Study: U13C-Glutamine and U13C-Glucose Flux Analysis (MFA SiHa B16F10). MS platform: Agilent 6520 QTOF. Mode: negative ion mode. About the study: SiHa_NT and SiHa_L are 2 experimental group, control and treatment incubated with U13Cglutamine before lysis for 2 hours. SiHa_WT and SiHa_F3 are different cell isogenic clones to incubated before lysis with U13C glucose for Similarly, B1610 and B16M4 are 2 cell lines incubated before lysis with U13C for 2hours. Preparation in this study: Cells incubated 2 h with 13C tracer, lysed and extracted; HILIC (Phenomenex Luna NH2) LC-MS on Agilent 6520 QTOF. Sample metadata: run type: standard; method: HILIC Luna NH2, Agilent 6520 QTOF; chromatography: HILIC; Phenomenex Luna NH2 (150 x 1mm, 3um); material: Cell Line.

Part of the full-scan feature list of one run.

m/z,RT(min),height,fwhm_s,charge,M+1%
465.157,32.83,1.6e3,13,-,-
364.891,32.83,9.5e2,90,-,-
345.091,32.85,1.5e3,31,-,-
442.142,32.85,9.6e2,21,-,-
286.105,32.86,1.9e3,100,-,-
212.081,32.86,1.2e3,59,-,-
174.063,32.88,2.2e3,20,-,-
319.144,32.88,1.2e3,16,-,-
365.113,32.88,1.2e3,18,-,-
366.162,32.88,1.2e3,12,-,-
262.075,32.88,1.0e3,16,-,-
249.088,32.88,1.0e3,9,-,-
233.927,32.90,1.5e3,11,-,-
339.038,32.90,1.3e3,32,-,-
335.143,32.90,1.1e3,11,-,-
274.882,32.90,9.8e2,7,-,-
258.924,32.91,1.6e3,94,-,-
210.932,32.91,1.2e3,8,-,-
327.029,32.95,1.6e3,44,-,-
276.100,32.95,1.3e3,17,-,-
349.081,32.95,1.2e3,63,-,-
250.075,32.95,9.5e2,70,-,-
257.081,32.96,1.1e3,21,-,-
168.966,32.96,1.0e3,7,-,-
157.127,33.01,1.5e3,22,-,-
294.892,33.03,1.2e3,65,-,-
288.071,33.03,1.1e3,35,-,-
186.975,33.05,1.4e3,77,-,-
262.079,33.05,1.2e3,12,-,-
377.189,33.05,1.1e3,56,-,-
290.064,33.06,2.0e3,69,-,-
304.066,33.06,1.3e3,12,-,-
353.143,33.08,1.5e3,21,-,-
264.013,33.08,1.4e3,21,-,-
335.148,33.08,9.9e2,7,-,-
248.045,33.15,1.2e3,34,-,-
288.068,33.15,1.1e3,8,-,-
390.965,33.16,1.2e3,12,-,-
225.081,33.18,1.5e3,13,-,-
465.152,33.20,1.9e3,5,-,-
120.035,33.20,1.1e3,22,-,-
982.998,33.21,2.3e3,14,1,23
286.102,33.21,1.4e3,16,-,-
599.236,33.23,1.7e3,126,-,-
361.184,33.23,1.1e3,13,-,-
249.091,33.23,9.8e2,6,-,-
304.069,33.23,9.7e2,7,-,-
349.082,33.25,1.4e3,18,-,-
273.100,33.25,1.1e3,67,-,-
262.079,33.26,1.2e3,13,-,-
212.080,33.26,1.2e3,19,-,-
348.153,33.26,1.0e3,39,-,-
345.090,33.28,1.4e3,6,-,-
207.201,33.28,1.1e3,59,-,-
443.133,33.31,1.3e3,15,-,-
264.009,33.31,1.3e3,8,-,-
171.141,33.31,1.1e3,117,-,-
335.903,33.31,9.9e2,38,-,-
319.146,33.31,9.7e2,10,-,-
261.127,33.31,9.6e2,35,-,-
263.104,33.33,1.5e3,46,-,-
327.026,33.33,1.5e3,14,-,-
288.072,33.33,1.0e3,8,-,-
345.095,33.35,1.5e3,11,-,-
212.081,33.36,1.2e3,31,-,-
465.166,33.38,1.8e3,11,-,-
390.967,33.40,9.7e2,37,-,-
234.924,33.41,1.4e3,44,-,-
248.049,33.43,1.1e3,23,-,-
312.990,33.45,2.4e3,23,-,-
263.108,33.45,1.7e3,16,-,-
345.019,33.45,1.4e3,14,-,-
294.108,33.45,9.3e2,11,-,-
737.594,33.46,1.3e3,56,1,56
366.157,33.46,1.0e3,40,-,-
377.186,33.46,9.5e2,7,-,-
339.036,33.48,1.2e3,12,-,-
233.925,33.50,1.4e3,4,-,-
349.077,33.50,1.1e3,24,-,-
235.182,33.50,1.1e3,25,-,-
262.074,33.50,1.1e3,4,-,-
294.106,33.50,1.0e3,31,-,-
286.105,33.51,1.7e3,38,-,-
277.121,33.51,1.7e3,29,-,-
210.934,33.51,1.5e3,22,-,-
351.099,33.55,1.7e3,87,-,-
319.143,33.55,9.9e2,14,-,-
273.103,33.55,9.7e2,10,-,-
334.149,33.56,2.4e3,23,-,-
318.150,33.56,2.0e3,94,-,-
327.033,33.56,1.7e3,8,-,-
286.051,33.56,1.1e3,24,-,-
288.072,33.56,9.7e2,13,-,-
157.125,33.58,1.3e3,24,-,-
276.101,33.58,1.2e3,9,-,-
143.110,33.58,1.1e3,18,-,-
393.289,33.60,1.0e3,11,-,-
274.058,33.61,1.7e3,23,-,-
225.081,33.61,1.4e3,20,-,-
292.112,33.63,9.1e2,4,-,-
